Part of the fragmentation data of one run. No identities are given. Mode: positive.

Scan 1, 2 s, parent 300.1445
106.0163 86
168.1532 171
207.0509 98
213.8062 95
233.2331 89
240.0660 103
259.3045 111
265.1841 88
282.1328 999
283.1353 872

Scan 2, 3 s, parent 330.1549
145.0725 85
185.9497 550
207.0724 999
258.2190 100
270.1207 59
272.0589 121
302.9969 227
312.3837 80
313.2307 113
320.8960 105

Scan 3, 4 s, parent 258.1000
125.1272 328
140.0929 422
184.9777 201
199.0968 177
201.1809 126
211.8701 393
228.2199 124
240.2086 519
241.2231 999
249.2746 242

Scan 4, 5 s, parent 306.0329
120.9822 126
138.9929 344
148.9885 92
265.9908 74
275.9865 21
288.0229 18
306.0331 999

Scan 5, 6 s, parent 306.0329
168.0770 204
169.0258 234
243.1421 282
246.8996 223
270.0659 232
271.1304 245
278.9919 999
287.1973 211
288.2576 663
289.1626 514

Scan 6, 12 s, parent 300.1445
97.1207 126
168.0838 354
196.8872 109
213.0555 127
224.1299 112
257.9275 87
265.2374 218
282.0492 999
283.1832 976
292.3084 376

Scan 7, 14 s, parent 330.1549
144.9810 141
185.9603 313
207.0034 999
258.0515 85
272.1739 82
295.2003 45
302.8102 244
311.8142 172
312.9954 212
320.8591 100

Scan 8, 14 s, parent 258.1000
103.0951 95
111.0065 140
198.1506 174
198.9391 242
213.0508 142
223.2224 174
226.2077 154
231.2776 103
240.2707 644
241.0904 999

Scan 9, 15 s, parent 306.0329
120.9821 126
138.9929 342
148.9885 85
265.9907 77
275.9861 22
288.0225 17
306.0330 999

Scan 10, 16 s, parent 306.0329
220.8373 180
227.0936 179
243.1943 169
246.9114 231
267.9753 175
269.8873 222
271.2616 166
279.0968 999
287.2655 234
289.1516 433

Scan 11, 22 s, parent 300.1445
67.0904 58
123.0383 71
168.0172 144
240.2086 68
258.8523 113
265.2232 73
271.1488 130
273.2598 172
282.2547 999
283.2301 829

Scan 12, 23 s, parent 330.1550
145.0301 92
186.0202 474
207.0397 999
244.8868 73
270.2303 63
272.3009 64
302.9219 338
312.1607 89
313.2517 146
320.9640 104

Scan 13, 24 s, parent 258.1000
96.9008 43
178.2049 78
184.1138 79
186.0265 256
187.2284 67
216.9815 106
222.8037 164
239.2405 69
240.1927 999
241.1389 761

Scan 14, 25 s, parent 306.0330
120.9822 122
138.9930 338
148.9886 88
265.9909 74
275.9867 21
288.0229 15
306.0333 999

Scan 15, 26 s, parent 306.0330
123.0385 125
208.0237 180
229.2710 124
243.1709 118
260.0853 163
270.1053 313
271.2791 248
278.9294 999
288.1566 582
289.1380 684

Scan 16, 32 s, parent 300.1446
105.9791 113
163.0560 126
180.1048 87
183.2158 122
197.1563 106
221.1587 113
240.1694 148
254.2376 166
282.0770 536
283.0096 999

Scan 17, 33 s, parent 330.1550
145.0891 71
165.1787 71
185.9653 662
207.1634 999
258.1552 111
268.3167 55
302.8771 285
312.2738 157
313.2174 132
320.8086 64

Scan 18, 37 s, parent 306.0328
120.9821 129
138.9928 359
148.9884 96
265.9907 75
275.9864 20
306.0330 999

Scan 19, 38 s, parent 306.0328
137.1472 169
164.8385 205
169.0701 130
178.1215 209
192.1823 99
243.0626 191
247.2234 122
278.9545 999
288.2588 886
289.2046 572

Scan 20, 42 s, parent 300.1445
114.0042 132
175.0338 131
215.9501 134
240.1029 193
247.2484 136
256.2457 111
265.1692 170
272.2539 224
281.8593 999
283.0448 797

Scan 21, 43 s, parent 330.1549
145.0318 82
186.0172 342
207.0579 999
258.1821 107
270.0009 63
272.1639 154
302.9740 179
312.0428 206
313.1024 144
320.9735 60

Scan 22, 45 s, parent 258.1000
112.1045 79
121.9855 110
147.1326 177
186.1362 83
199.0225 65
200.0938 78
216.9998 56
230.1711 247
240.0487 638
241.1498 999

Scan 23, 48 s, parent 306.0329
120.9821 134
138.9928 351
148.9885 98
265.9906 76
275.9861 19
288.0224 16
306.0330 999

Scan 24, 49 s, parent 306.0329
125.1171 173
221.1088 173
245.3094 239
248.1243 190
270.0568 483
278.1695 179
278.9613 999
286.2667 278
287.8972 821
289.2770 820

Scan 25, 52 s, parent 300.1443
126.1083 235
167.9313 168
172.1917 110
200.2436 131
242.1447 134
254.2186 431
258.0856 119
272.2043 97
282.1736 702
283.2130 999

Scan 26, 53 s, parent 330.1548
145.0514 79
186.1030 333
207.0729 999
258.1942 69
272.2212 87
295.2069 46
302.9903 136
312.2826 75
313.1465 173
320.8726 106

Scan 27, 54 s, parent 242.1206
105.9405 133
179.2299 141
181.1235 504
182.0341 659
184.0657 162
196.1251 199
200.8802 325
207.2081 273
224.1652 999
225.1261 490

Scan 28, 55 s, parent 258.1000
156.1610 87
168.0146 81
184.1038 96
213.9870 107
216.1351 251
217.0584 141
226.1304 151
230.9336 70
240.1369 631
241.1760 999

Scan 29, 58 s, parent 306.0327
120.9821 126
138.9929 350
148.9885 94
247.9787 15
265.9907 79
275.9862 19
288.0230 18
306.0331 999

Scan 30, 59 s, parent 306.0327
114.0263 218
121.0440 138
122.9393 177
217.0978 159
221.0974 297
243.0915 256
248.0221 111
270.0717 340
279.0044 999
289.2113 157

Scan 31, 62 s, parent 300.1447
112.9878 80
168.0556 106
214.0005 115
223.1680 123
239.9749 138
258.2598 91
262.2783 88
265.2542 443
282.1111 918
283.1922 999

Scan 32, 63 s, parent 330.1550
137.0839 84
145.0788 120
185.9699 529
207.1400 999
258.1102 72
272.2030 73
295.2863 73
302.8006 167
312.1234 125
313.2205 238

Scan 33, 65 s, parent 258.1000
126.0686 93
163.1947 43
199.0991 67
202.0935 56
212.1320 66
216.8336 388
240.1340 456
241.1908 999
248.9678 50
258.0979 81

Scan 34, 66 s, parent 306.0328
120.9822 122
138.9929 352
148.9885 95
226.8858 16
247.9790 14
265.9906 72
275.9864 16
288.0230 15
306.0330 999

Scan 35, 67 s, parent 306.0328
185.2402 163
221.0277 211
246.1172 157
248.1547 241
259.3040 166
264.2338 351
271.2350 214
278.9211 999
288.2020 844
289.2104 318

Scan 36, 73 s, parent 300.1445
106.0464 75
121.0074 57
161.1109 51
167.9830 101
192.0551 143
202.0623 79
209.0470 83
240.9462 61
281.9726 547
283.1236 999

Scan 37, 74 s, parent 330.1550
145.0670 99
186.0743 323
187.0530 55
207.0970 999
258.2058 92
272.2449 76
302.9120 194
312.2682 74
313.3103 156
320.9820 80

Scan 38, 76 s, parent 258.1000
106.1363 96
135.1007 150
137.0043 141
170.1884 110
186.1599 92
216.1580 132
217.1488 155
230.0820 202
239.2156 212
241.2249 999

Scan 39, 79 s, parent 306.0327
120.9821 125
138.9928 360
148.9884 93
265.9907 76
275.9862 21
288.0229 17
306.0329 999

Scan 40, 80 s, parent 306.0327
195.1344 146
260.1765 151
262.0998 72
264.1663 85
267.9907 78
269.9094 400
278.8366 999
287.0116 309
288.0356 571
289.0603 486

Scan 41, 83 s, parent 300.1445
106.0473 210
152.0736 247
167.8059 269
240.9039 235
254.1700 169
264.1414 629
271.2696 152
273.1093 217
282.0869 999
283.0345 783

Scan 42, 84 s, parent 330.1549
144.9778 107
149.1010 75
186.1204 415
207.1487 999
258.1515 124
270.2354 83
303.0315 183
312.1809 128
313.2330 217
320.8897 124

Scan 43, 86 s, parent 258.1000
152.8885 229
165.1808 255
182.1040 133
185.9781 244
213.2283 112
214.1735 131
223.0986 224
236.2426 110
240.1320 501
241.0803 999

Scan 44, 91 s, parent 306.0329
120.9821 128
138.9928 347
148.9885 96
265.9906 74
275.9862 17
288.0229 16
306.0329 999

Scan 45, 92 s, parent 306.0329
121.0188 198
189.1021 245
197.0818 168
221.1417 208
227.2226 210
269.9872 299
278.8208 999
287.0442 422
288.1916 662
289.1370 562

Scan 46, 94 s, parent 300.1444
142.8683 105
148.0187 94
199.7871 100
203.0382 188
212.1976 105
225.2559 106
239.0184 81
257.2543 122
282.1700 797
283.2769 999

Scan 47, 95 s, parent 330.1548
145.0252 160
185.9915 343
206.2189 65
207.1242 999
258.1021 100
272.2705 98
302.8906 260
311.9463 111
313.0316 167
320.8971 144

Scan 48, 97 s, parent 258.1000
80.9464 104
164.8437 80
185.9985 188
187.1568 138
199.2119 95
213.1255 126
215.0227 120
222.1528 88
240.0432 999
241.1187 963

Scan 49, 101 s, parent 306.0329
120.9821 124
138.9928 353
148.9884 96
265.9906 78
275.9860 15
288.0227 17
306.0328 999

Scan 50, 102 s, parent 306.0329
127.0527 189
147.0892 317
169.9613 177
243.0140 809
248.1388 148
270.2156 157
271.0858 175
278.9268 999
288.3087 559
289.1371 861

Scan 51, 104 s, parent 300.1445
142.8787 138
166.1562 127
175.0670 102
212.1559 188
240.2826 165
255.2733 100
258.9945 211
272.0756 141
282.2741 491
283.2343 999

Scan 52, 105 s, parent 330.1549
145.1579 55
185.9995 280
207.0187 999
258.0927 46
272.1528 62
294.0516 46
302.7617 110
312.1608 48
313.0442 142
320.8672 103

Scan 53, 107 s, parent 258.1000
106.1151 87
122.0762 80
123.0240 46
134.9908 51
183.9630 113
186.0270 67
198.0025 56
213.1638 78
240.2038 515
241.1393 999

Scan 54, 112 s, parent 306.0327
120.9822 121
138.9929 341
148.9885 97
265.9907 78
275.9861 20
288.0226 16
306.0330 999

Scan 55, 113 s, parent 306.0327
124.9804 104
169.0696 122
237.9369 114
245.0991 152
246.2599 212
260.2846 282
274.0172 221
278.8427 999
288.2945 578
289.1367 575

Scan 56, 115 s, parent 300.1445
104.0285 126
130.1371 110
212.1361 218
214.1013 131
232.1209 116
236.1521 96
237.2686 159
265.1996 113
282.2993 760
283.1996 999

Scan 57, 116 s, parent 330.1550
145.1189 71
186.0304 458
187.1997 65
207.1459 999
258.1759 127
272.3207 161
302.8831 192
312.1705 239
313.2336 274
320.7601 145

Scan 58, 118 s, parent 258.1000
124.1269 573
134.9819 251
149.9806 256
152.1193 357
161.1158 324
180.9085 316
199.0338 823
201.2478 289
222.2312 472
240.1320 999

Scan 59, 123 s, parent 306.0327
120.9822 128
138.9929 352
148.9885 93
265.9908 80
275.9862 21
288.0227 16
306.0331 999

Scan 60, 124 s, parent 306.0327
120.9357 221
218.2490 80
243.2675 198
269.2707 137
270.0154 234
274.1064 140
278.9557 999
288.1603 550
289.2453 276
297.1598 90

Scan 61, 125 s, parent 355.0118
239.0771 99
247.2085 147
263.1303 40
292.9588 295
294.1870 64
295.0007 518
308.9424 999
311.0465 163
336.9914 717

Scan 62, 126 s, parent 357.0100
247.0926 105
252.9974 18
267.0129 26
267.9682 24
296.9875 166
311.0031 145
316.8582 51
326.8538 29
338.9982 17
357.0087 999

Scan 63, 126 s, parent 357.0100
246.9962 81
294.9293 493
296.1001 92
296.9859 675
310.1600 96
310.9358 999
311.9981 78
313.0425 138
338.9271 638
339.9638 68

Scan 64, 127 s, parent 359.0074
247.1107 159
296.0084 169
296.9763 400
298.9204 891
312.0729 126
313.0247 907
314.9964 153
331.9842 161
340.1472 223
341.0436 999

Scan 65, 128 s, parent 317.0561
256.3221 101
270.9954 999
289.0253 588
289.9013 48
299.0616 768

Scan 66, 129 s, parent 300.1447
198.1035 86
223.2032 101
227.0525 130
228.1559 143
254.7158 123
256.1185 999
265.1866 98
272.0093 162
282.1278 876
283.1902 576

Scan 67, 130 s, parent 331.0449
224.9569 42
268.9961 131
287.0132 999

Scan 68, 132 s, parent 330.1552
145.1045 76
186.0583 118
207.1242 7
258.0978 11
330.1557 999

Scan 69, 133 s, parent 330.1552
145.0170 125
186.0292 283
207.1243 999
213.1063 70
258.1398 186
269.1129 180
284.3374 84
287.0812 682
312.3043 268
313.2152 247

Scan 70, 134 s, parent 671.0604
354.9287 999
573.0342 508
584.3275 566
592.6578 140
611.0839 133
620.1970 150
627.1326 172
639.1735 321
653.4752 341
662.1134 455

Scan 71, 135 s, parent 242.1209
150.0768 82
182.2190 283
195.0710 97
196.1099 117
198.2348 96
199.2555 84
200.2061 230
206.1225 84
224.1089 999
225.0651 324

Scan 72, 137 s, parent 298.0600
126.0504 145
136.0396 973
199.9928 237
230.2440 616
237.1568 362
238.0956 999
256.2217 222
266.1174 391
277.8533 196
280.1956 443

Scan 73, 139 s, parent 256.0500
146.9916 549
157.0842 380
158.0698 487
188.0917 437
190.0526 455
191.0529 510
191.9643 328
196.0497 310
236.8933 846
238.0703 999

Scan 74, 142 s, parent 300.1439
169.0751 52
198.0341 775
215.1451 90
240.2968 66
254.2125 50
256.0151 999
257.3110 78
268.1491 83
282.2733 257
283.1583 488

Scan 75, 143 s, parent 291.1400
126.9244 122
164.9572 334
212.9992 751
258.9307 999
272.9553 282

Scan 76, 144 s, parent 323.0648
196.9736 272
227.0334 301
245.0418 999
272.9875 173
290.9973 728
305.0147 346

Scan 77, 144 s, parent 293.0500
159.9880 57
197.0689 376
215.0569 999
242.9942 164
261.0481 816
275.0521 502

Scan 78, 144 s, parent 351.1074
171.0822 423
172.0338 256
210.0754 999
211.2058 754
218.1894 271
304.3678 204
309.1158 617
331.2565 230
332.3022 493
333.2761 703

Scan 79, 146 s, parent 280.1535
85.0017 300
104.0383 55
205.0393 55
205.9676 148
220.9784 999

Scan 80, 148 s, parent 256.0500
147.0497 450
148.1247 375
157.9031 607
188.0644 521
190.0132 627
191.1356 317
195.0350 297
237.1157 359
238.0042 999
239.1455 294

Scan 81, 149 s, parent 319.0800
105.9465 727
122.8729 665
123.9704 662
191.0157 999
255.2554 679
276.8551 700

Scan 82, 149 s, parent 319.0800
191.1261 379
243.0139 459
257.2177 603
271.1538 427
272.1855 328
277.1833 391
278.1774 445
300.2622 547
301.2148 999
302.1833 684

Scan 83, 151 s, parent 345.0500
249.1099 60
263.0701 140
271.1407 46
313.0171 999
314.0158 45
328.2990 46

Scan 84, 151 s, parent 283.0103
89.0922 535
132.9473 999
150.0105 70
166.0662 83
176.9850 921
195.1508 339
221.0678 95
223.1743 73
239.0737 103
265.2213 516

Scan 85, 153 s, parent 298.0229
136.0564 74
159.1666 90
200.1451 104
201.9854 999
238.1736 76
255.1001 64
263.1270 103
265.9865 239
279.1598 186
280.3351 109

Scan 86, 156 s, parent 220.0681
137.9296 517
160.0979 106
162.0983 130
174.0781 271
175.1811 46
177.1018 77
187.0639 44
202.1246 359
203.0540 999

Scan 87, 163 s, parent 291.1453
123.0993 66
140.8604 62
165.0567 76
188.9755 53
208.9774 999
212.9256 100
259.1102 250
261.0509 50
272.9582 122
274.2473 57

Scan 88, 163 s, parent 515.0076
104.9922 330
186.9956 999
268.9988 476

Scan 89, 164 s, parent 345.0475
136.9556 69
209.2191 56
212.8834 137
226.8734 56
263.0284 999
271.2138 340
284.9350 71
313.0246 956
327.2800 131
328.1732 97

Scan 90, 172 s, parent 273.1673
123.0180 350
128.8515 381
133.0920 768
159.2088 440
168.1461 783
183.2147 393
198.0737 999
215.0611 571
227.1662 461
256.2573 344

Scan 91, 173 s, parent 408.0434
310.2208 285
321.1932 484
346.2286 288
349.2023 288
361.2135 434
367.0497 324
375.1915 362
389.2235 999
390.2751 911
391.2230 335

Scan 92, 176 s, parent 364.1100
150.0523 239
168.0291 150
214.9659 175
215.9845 215
298.0761 810
299.1178 999
300.1921 303
310.1622 125
328.1945 189
346.1713 116

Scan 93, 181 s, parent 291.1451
140.9077 168
212.9362 494
226.7959 148
228.1803 160
245.1252 160
250.0403 389
259.0290 435
268.0187 274
273.1194 999
274.1463 430

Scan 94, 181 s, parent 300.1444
163.1309 88
168.1164 106
211.8084 91
241.2238 169
242.0610 134
259.1834 190
265.2405 118
268.2794 85
282.2844 487
283.2087 999

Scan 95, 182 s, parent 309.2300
117.0909 999
129.0731 533
140.9910 861
171.1205 383
221.0720 389
222.0755 651
239.9080 716
240.0849 842
276.8152 547
286.8114 785

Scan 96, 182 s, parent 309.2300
101.0975 85
115.0889 66
116.9670 999
175.0082 966
193.0542 317
219.1578 58
233.1114 416
251.2028 279
277.1788 104
291.1119 350

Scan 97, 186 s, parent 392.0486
148.9272 297
202.2484 105
202.9992 999
204.0493 328
280.0208 280
328.6667 120
355.2274 110
373.3085 200
374.2867 286
375.2086 172

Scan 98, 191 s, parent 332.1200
149.1423 87
150.0668 149
151.0296 70
181.9958 541
183.0501 697
184.1095 323
297.1787 641
298.1542 999
299.1260 187
315.2853 50

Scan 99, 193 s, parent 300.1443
99.0165 197
118.9628 110
160.0623 156
226.0067 99
240.0520 107
241.1281 235
251.1927 101
268.1320 107
282.3510 638
283.1851 999

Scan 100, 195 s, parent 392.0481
113.0451 445
148.9666 999
219.9557 389
306.9557 247
351.1943 248
357.1957 280
373.2189 623
374.1881 363
375.2357 751
378.0564 301

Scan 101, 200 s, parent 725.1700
393.0150 77
393.9995 999
395.0029 605
396.0009 930

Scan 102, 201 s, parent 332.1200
149.0311 191
151.0532 107
152.0590 62
182.0841 403
182.9684 658
183.9687 505
296.1536 122
297.1845 433
298.0976 999
299.1281 158

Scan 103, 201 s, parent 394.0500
227.9254 10
231.0020 6
379.0233 15
394.0467 999

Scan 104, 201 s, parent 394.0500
305.1474 263
352.0180 398
353.0462 349
357.3107 251
358.1254 486
375.4479 815
376.2425 855
377.2292 999
378.0785 271
379.9978 165

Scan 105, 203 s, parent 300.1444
226.1909 149
237.1530 182
253.0805 198
254.2463 472
255.9896 268
258.1400 163
265.0555 157
272.2542 254
282.2040 745
283.1273 999

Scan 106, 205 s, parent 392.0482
113.1447 452
148.9039 260
150.0358 223
341.2315 208
342.2602 333
343.2102 211
355.3138 375
373.2144 999
374.2600 329
378.1378 188

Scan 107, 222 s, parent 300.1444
115.8413 321
152.1205 359
159.8721 285
198.9810 331
240.2916 818
258.2183 552
265.2819 335
272.1940 238
282.0324 999
283.1571 941

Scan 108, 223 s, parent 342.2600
85.0031 163
163.0690 113
181.0673 172
283.1149 999

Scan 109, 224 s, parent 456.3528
115.0752 151
117.0909 999
131.1065 152
175.1329 425
233.1746 122
316.8571 165
366.8850 161
371.1630 260
405.7910 386
415.7828 237

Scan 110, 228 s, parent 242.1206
106.0215 105
165.1247 122
166.0994 176
181.8950 406
184.1146 108
200.2577 329
201.0128 188
207.1750 137
224.0269 999
225.1451 507

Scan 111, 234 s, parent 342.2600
85.0154 231
163.0882 46
181.1457 122
283.1617 999

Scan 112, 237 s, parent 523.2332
291.1844 87
300.9585 80
425.2043 184
463.1143 135
464.2693 94
465.2195 999
479.2072 128
481.9455 90
505.5258 495
506.3090 142

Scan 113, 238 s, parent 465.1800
331.1193 49
387.1396 629
409.0552 741
433.0941 999
447.2957 67

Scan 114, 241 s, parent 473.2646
323.0593 126
357.1656 206
371.2620 144
409.2319 256
414.9373 283
417.2538 185
427.2495 164
437.2201 366
455.2643 999
456.1986 150

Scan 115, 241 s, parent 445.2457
138.9928 109
145.1042 148
179.0358 119
300.1449 206
316.8584 260
356.9008 395
405.7906 566
415.7870 294
427.3201 107
445.2435 999

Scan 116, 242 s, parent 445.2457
343.0241 69
357.0735 93
385.1607 85
399.2807 102
409.2739 255
417.6862 89
427.2715 999
428.1174 127
429.0677 571
436.7469 131

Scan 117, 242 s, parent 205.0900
104.0705 31
104.9983 21
121.1012 24
138.9928 34
159.1169 28
177.0909 33
182.9653 63
187.1109 29
187.1487 26
205.0864 999

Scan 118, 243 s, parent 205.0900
103.9783 206
105.1295 130
108.9878 88
134.9613 81
149.0287 999
159.0770 184
161.0893 245
163.1136 92
177.0740 214
187.0831 372

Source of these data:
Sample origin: Homo sapiens
MS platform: LTQ Velos ETD
Run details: method: LC-MS/MS lipidomics, positive mode; material: blood plasma; clinical group: undiagnosed disease network participant (proband or relative)
Study: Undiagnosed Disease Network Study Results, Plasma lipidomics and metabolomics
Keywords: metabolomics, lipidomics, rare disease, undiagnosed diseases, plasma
